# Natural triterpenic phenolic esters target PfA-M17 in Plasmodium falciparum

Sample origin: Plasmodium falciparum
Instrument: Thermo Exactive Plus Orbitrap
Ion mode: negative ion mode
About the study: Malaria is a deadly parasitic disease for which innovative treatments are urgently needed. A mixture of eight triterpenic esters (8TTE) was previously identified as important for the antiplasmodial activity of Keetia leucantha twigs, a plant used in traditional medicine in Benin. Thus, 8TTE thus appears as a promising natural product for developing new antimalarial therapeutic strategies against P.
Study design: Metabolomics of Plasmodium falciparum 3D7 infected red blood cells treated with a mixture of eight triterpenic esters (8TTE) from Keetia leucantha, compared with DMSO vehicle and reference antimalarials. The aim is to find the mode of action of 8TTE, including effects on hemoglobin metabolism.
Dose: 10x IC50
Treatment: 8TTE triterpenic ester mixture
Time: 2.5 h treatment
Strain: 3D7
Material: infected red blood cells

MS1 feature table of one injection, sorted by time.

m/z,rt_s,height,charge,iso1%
542.418,1151,2.1e6,1,29
612.423,1151,2.1e6,1,39
407.255,1151,1.8e6,1,23
526.386,1151,1.5e6,1,29
345.239,1151,1.3e6,-,-
441.333,1151,9.6e5,1,26
387.286,1151,8.8e5,-,-
513.355,1151,7.8e5,-,-
303.229,1151,6.8e5,-,-
357.239,1151,5.2e6,1,21
601.407,1151,2.9e6,1,33
584.428,1151,2.4e6,1,37
571.396,1151,1.8e6,1,30
370.223,1151,1.6e6,1,20
279.208,1151,1.2e6,-,-
540.402,1151,1.0e6,1,30
331.179,1151,1.0e6,-,-
265.145,1151,8.7e5,-,-
296.151,1151,6.4e5,-,-
535.375,1151,6.3e5,-,-
390.211,1151,5.2e5,-,-
355.224,1152,2.6e6,1,19
373.234,1152,2.0e6,1,22
554.417,1152,1.7e6,1,31
580.397,1152,1.2e6,1,32
387.242,1152,1.1e6,-,-
424.343,1152,8.1e5,-,-
664.454,1152,8.0e5,1,43
327.181,1152,7.7e5,-,-
522.355,1152,7.0e5,-,-
381.239,1152,6.7e5,-,-
280.228,1152,6.6e5,-,-
346.204,1152,6.5e5,-,-
351.265,1152,2.0e6,1,20
318.228,1152,2.0e6,1,18
608.391,1152,1.1e6,-,-
550.386,1152,9.2e5,1,29
606.449,1152,7.7e5,-,-
331.224,1153,6.2e5,-,-
387.250,1153,5.7e5,-,-
564.401,1153,4.8e5,-,-
315.193,1154,2.0e6,-,-
439.354,1154,1.0e6,-,-
552.402,1154,9.6e5,1,34
968.457,1154,5.2e5,1,64
970.473,1154,1.5e6,1,59
594.412,1154,1.4e6,-,-
648.459,1154,1.3e6,1,35
610.407,1154,1.1e6,1,36
555.401,1154,5.6e5,-,-
629.511,1154,5.5e5,-,-
538.422,1154,5.3e5,-,-
613.407,1155,2.0e6,1,31
592.396,1155,1.9e6,1,37
313.166,1155,1.3e6,-,-
551.370,1155,9.6e5,-,-
612.532,1155,7.1e5,1,43
307.239,1155,5.8e5,-,-
626.438,1155,5.4e5,-,-
647.427,1155,5.2e5,-,-
309.219,1155,3.1e6,1,20
606.412,1155,1.9e6,1,33
366.228,1155,1.4e6,1,24
609.484,1155,1.3e6,1,36
583.396,1155,1.1e6,1,30
313.249,1155,1.1e6,-,-
622.516,1155,8.3e5,-,-
331.239,1155,7.1e5,-,-
625.589,1155,6.5e5,-,-
663.471,1155,5.7e5,-,-
400.290,1155,5.0e5,-,-
283.239,1156,4.6e6,1,16
319.215,1156,4.5e6,1,14
596.537,1156,4.1e6,1,37
580.433,1156,3.8e6,1,32
596.428,1156,3.7e6,1,39
402.211,1156,2.5e6,1,19
373.312,1156,2.2e6,1,21
609.375,1156,1.9e6,1,34
380.208,1156,1.7e6,1,20
610.443,1156,1.6e6,1,37
608.428,1156,1.3e6,1,42
711.564,1156,1.0e6,1,50
523.339,1156,9.9e5,-,-
624.422,1156,7.4e5,-,-
349.226,1156,6.9e5,-,-
537.355,1156,6.0e5,-,-
636.422,1156,5.7e5,-,-
690.542,1156,5.6e5,-,-
450.347,1156,4.9e5,-,-
638.438,1156,4.9e5,-,-
568.506,1156,4.9e5,-,-
652.454,1156,4.7e5,-,-
297.218,1156,4.2e6,1,18
425.339,1156,3.4e6,1,25
371.291,1156,3.1e6,1,24
565.386,1156,2.5e6,1,28
423.323,1156,2.0e6,1,24
666.470,1156,1.6e6,1,43
293.176,1156,1.5e6,-,-
577.386,1156,1.4e6,1,35
401.215,1156,1.4e6,-,-
697.538,1156,1.3e6,1,39
594.448,1156,1.3e6,1,35
474.391,1156,1.3e6,-,-
357.207,1156,1.3e6,-,-
607.397,1156,1.2e6,1,42
344.258,1156,1.1e6,-,-
578.417,1156,1.0e6,1,40
581.490,1156,1.0e6,-,-
661.564,1156,9.2e5,-,-
510.391,1156,7.9e5,-,-
427.354,1156,7.6e5,-,-
650.437,1156,7.3e5,-,-
304.168,1156,7.2e5,-,-
368.208,1156,7.2e5,-,-
564.438,1156,7.2e5,-,-
649.443,1156,6.1e5,-,-
386.239,1156,5.9e5,-,-
620.427,1156,5.8e5,-,-
279.171,1156,5.7e5,-,-
314.189,1156,5.5e5,-,-
405.252,1156,5.5e5,-,-
563.370,1156,5.1e5,-,-
623.500,1156,4.9e5,-,-
347.210,1156,4.8e5,-,-
429.297,1157,3.2e6,1,26
428.313,1157,2.6e6,1,23
339.229,1157,2.3e6,1,18
661.454,1157,1.5e6,1,38
575.418,1157,1.1e6,-,-
702.517,1157,1.0e6,1,42
351.229,1157,1.0e6,-,-
401.265,1157,9.8e5,-,-
410.291,1157,6.6e5,-,-
526.422,1158,3.4e6,1,28
356.244,1158,2.1e6,1,19
437.338,1158,9.6e5,-,-
296.195,1158,8.6e5,-,-
659.475,1158,6.1e5,-,-
264.160,1158,4.8e5,-,-
563.406,1158,2.8e6,1,38
511.375,1158,2.0e6,1,29
251.176,1158,1.3e6,-,-
631.480,1158,1.3e6,1,38
329.197,1158,1.3e6,-,-
569.417,1158,1.2e6,1,38
438.322,1158,1.0e6,-,-
564.391,1158,9.4e5,-,-
426.322,1158,7.6e5,-,-
496.364,1158,6.5e5,-,-
512.359,1158,5.6e5,-,-
373.270,1159,4.8e6,1,21
625.516,1159,2.6e6,1,40
372.220,1159,1.4e6,-,-
269.176,1159,1.2e6,-,-
603.438,1159,1.1e6,-,-
597.403,1159,8.2e5,-,-
551.443,1159,6.8e5,-,-
303.197,1159,6.5e5,-,-
534.391,1159,6.2e5,-,-
359.227,1159,5.4e5,-,-
304.194,1159,2.6e6,1,15
523.375,1159,2.1e6,1,30
581.417,1159,1.7e6,1,39
549.391,1159,1.0e6,1,29
253.168,1159,9.2e5,-,-
528.354,1159,8.2e5,-,-
470.396,1159,7.7e5,-,-
538.395,1159,5.8e5,-,-
322.275,1159,5.5e5,-,-
438.286,1159,5.5e5,-,-
621.412,1159,4.7e5,-,-
567.401,1160,2.0e6,1,32
372.239,1160,1.4e6,-,-
609.412,1160,1.3e6,1,36
368.292,1160,7.5e5,-,-
440.302,1160,6.5e5,-,-
471.344,1160,6.5e5,-,-
348.200,1160,4.9e5,-,-
720.553,1160,4.8e5,-,-
269.187,1160,2.4e6,1,16
567.474,1160,1.7e6,1,40
442.317,1160,1.6e6,1,24
400.234,1160,1.6e6,1,25
567.438,1160,1.4e6,1,35
456.297,1160,1.1e6,-,-
329.208,1160,8.7e5,-,-
293.223,1160,7.5e5,-,-
343.227,1160,7.2e5,-,-
611.428,1160,7.0e5,-,-
551.407,1160,6.7e5,-,-
497.396,1160,6.1e5,-,-
522.344,1160,5.7e5,-,-
481.365,1160,4.9e5,-,-
556.433,1160,4.8e5,-,-
386.218,1160,4.8e5,-,-
582.449,1161,3.3e6,1,33
316.249,1161,2.4e6,1,16
583.469,1161,7.9e5,1,38
413.338,1161,6.5e5,-,-
561.391,1161,6.2e5,-,-
395.328,1161,6.1e5,-,-
302.233,1161,6.1e5,-,-
389.258,1161,6.9e5,-,-
350.281,1161,6.4e5,-,-
577.422,1161,4.8e5,-,-
401.338,1162,2.9e6,-,-
559.375,1162,1.9e6,1,27
537.391,1162,1.8e6,-,-
311.198,1162,7.9e5,-,-
276.160,1163,5.3e6,1,18
266.212,1163,3.2e6,1,17
583.433,1163,8.8e5,1,38
302.189,1163,6.9e5,-,-
543.401,1163,6.7e5,-,-
267.208,1163,5.7e5,-,-
331.260,1163,5.0e5,-,-
327.229,1163,2.5e6,1,16
328.249,1163,1.8e6,1,19
425.266,1163,1.6e6,1,26
524.407,1163,1.3e6,1,33
493.365,1163,6.1e5,-,-
351.205,1163,5.3e5,-,-
336.291,1163,4.8e5,-,-
317.200,1164,2.8e6,1,18
369.275,1164,2.4e6,1,21
290.197,1164,2.1e6,1,18
325.250,1164,2.0e6,1,23
388.270,1164,1.1e6,-,-
336.255,1164,9.3e5,-,-
508.375,1164,9.2e5,-,-
538.422,1164,8.6e5,-,-
349.226,1164,6.0e5,-,-
520.364,1164,5.2e5,-,-
411.250,1164,5.2e5,-,-
288.218,1164,2.8e6,1,17
352.213,1164,1.0e6,-,-
308.187,1164,9.3e5,-,-
322.202,1164,8.6e5,-,-
382.223,1164,8.3e5,-,-
395.255,1164,8.0e5,-,-
336.195,1164,6.1e5,-,-
293.187,1165,1.5e6,-,-
250.181,1165,6.3e5,-,-
615.531,1165,6.1e5,-,-
391.273,1165,5.4e5,-,-
642.542,1165,5.3e5,-,-
331.121,1165,4.7e5,-,-
608.537,1165,4.7e6,1,36
627.532,1165,2.3e6,1,41
343.296,1165,1.7e6,1,22
432.331,1165,1.3e6,-,-
581.490,1165,7.3e5,-,-
592.542,1165,6.4e5,-,-
587.500,1165,6.1e5,-,-
431.334,1165,5.5e5,-,-
569.490,1165,5.3e5,-,-
415.318,1166,2.7e6,1,23
647.537,1166,1.3e6,1,46
367.246,1166,1.2e6,-,-
555.474,1166,1.2e6,1,32
583.505,1166,1.0e6,1,38
553.459,1166,8.5e5,-,-
576.401,1166,6.2e5,-,-
565.495,1166,5.8e5,-,-
678.578,1166,5.3e5,-,-
649.491,1166,1.2e6,-,-
624.532,1166,1.2e6,1,38
607.506,1166,8.3e5,1,41
557.490,1166,6.8e5,-,-
626.548,1166,6.3e5,-,-
640.527,1166,6.3e5,-,-
452.386,1166,4.7e5,-,-
386.327,1167,3.8e6,-,-
313.213,1167,3.6e6,1,23
320.223,1167,2.6e6,1,24
668.485,1167,1.7e6,1,39
694.573,1167,1.5e6,1,43
611.537,1167,1.3e6,1,43
723.564,1167,1.3e6,1,47
402.340,1167,1.2e6,-,-
719.532,1167,1.1e6,1,42
362.283,1167,1.1e6,-,-
333.218,1167,9.0e5,-,-
688.490,1167,8.1e5,1,42
537.464,1167,7.7e5,-,-
408.310,1167,7.1e5,-,-
597.521,1167,7.0e5,-,-
623.500,1167,6.9e5,1,37
683.496,1167,6.9e5,-,-
610.553,1167,6.8e5,1,46
640.563,1167,6.5e5,-,-
721.549,1167,6.2e5,1,50
431.312,1167,5.9e5,-,-
716.534,1167,5.2e5,-,-
709.512,1167,5.0e5,-,-
330.248,1167,4.8e5,-,-
374.237,1167,4.7e5,-,-
357.276,1168,3.2e6,1,22
356.208,1168,2.6e6,1,19
652.491,1168,1.6e6,1,34
665.486,1168,1.3e6,1,40
665.522,1168,1.1e6,1,36
579.474,1168,8.8e5,-,-
681.480,1168,7.9e5,1,43
707.495,1168,7.2e5,-,-
485.432,1168,7.2e5,-,-
739.559,1168,6.0e5,1,46
684.480,1168,5.1e5,-,-
349.213,1168,5.0e5,-,-
690.507,1168,5.0e5,-,-
723.528,1168,5.0e5,-,-
667.501,1168,5.0e6,1,39
473.284,1168,2.2e6,1,21
363.229,1168,2.1e6,1,20
681.517,1168,1.7e6,1,44
527.479,1168,1.6e6,1,30
716.485,1168,1.6e6,1,41
662.584,1168,1.1e6,1,43
429.277,1168,7.7e5,-,-
403.237,1168,5.8e5,-,-
614.438,1168,5.7e5,-,-
721.511,1168,5.2e5,-,-
269.223,1168,4.8e5,-,-
260.186,1169,4.7e6,1,14
593.526,1169,2.4e6,1,43
568.433,1169,1.9e6,1,27
408.239,1169,1.8e6,1,23
634.480,1169,1.2e6,1,41
472.288,1169,1.2e6,-,-
656.485,1169,7.4e5,-,-
543.224,1169,7.3e5,-,-
779.626,1169,5.6e5,-,-
435.286,1169,3.0e6,1,26
663.470,1169,7.4e5,1,41
417.333,1169,7.1e5,-,-
543.474,1169,6.3e5,-,-
650.547,1169,5.2e5,-,-
294.219,1170,4.1e6,1,17
325.202,1170,2.5e6,-,-
703.538,1170,2.1e6,1,41
411.359,1170,2.0e6,1,28
409.307,1170,1.2e6,1,26
691.500,1170,9.8e5,1,37
263.213,1170,7.4e5,-,-
336.218,1170,1.6e6,1,22
369.312,1170,1.1e6,1,21
354.265,1170,8.7e5,-,-
355.297,1170,7.6e5,-,-
335.270,1171,5.0e6,1,23
295.203,1171,4.9e6,1,17
384.275,1171,9.0e5,-,-
483.380,1171,6.1e5,-,-
499.375,1171,5.1e5,-,-
364.261,1171,5.1e5,-,-
323.234,1172,2.9e6,1,19
526.386,1172,2.4e6,1,31
447.134,1172,9.3e5,-,-
605.428,1172,9.1e5,-,-
372.250,1172,6.5e5,-,-
483.308,1172,6.0e5,-,-
336.229,1172,5.9e5,-,-
359.211,1172,5.2e5,-,-
636.532,1172,4.5e6,1,40
355.260,1172,2.8e6,1,22
294.207,1172,2.5e6,1,17
280.179,1172,1.6e6,-,-
634.443,1172,1.3e6,1,39
441.406,1172,9.4e5,-,-
481.365,1172,4.7e5,-,-
536.371,1173,4.1e6,1,32
609.459,1173,3.6e6,1,36
409.271,1173,2.5e6,1,23
318.229,1173,2.4e6,1,17
349.250,1173,1.6e6,1,22
338.234,1173,1.6e6,1,20
606.412,1173,8.4e5,-,-
702.506,1173,6.9e5,-,-
469.328,1173,6.8e5,-,-
451.318,1173,6.7e5,-,-
427.245,1173,6.2e5,-,-
427.354,1173,6.1e5,-,-
258.207,1173,5.6e5,-,-
295.239,1173,5.2e5,-,-
550.386,1173,4.7e5,-,-
620.427,1173,1.8e6,1,33
590.417,1173,1.4e6,1,32
422.291,1173,1.4e6,1,28
644.464,1173,1.2e6,1,45
552.402,1173,8.3e5,-,-
265.181,1173,6.2e5,-,-
594.412,1173,5.9e5,-,-
364.213,1173,5.3e5,-,-
661.553,1174,2.4e6,1,42
316.228,1174,1.3e6,-,-
615.438,1174,6.0e5,-,-
662.475,1174,4.8e5,-,-
633.448,1174,4.0e6,1,35
300.237,1174,3.2e6,-,-
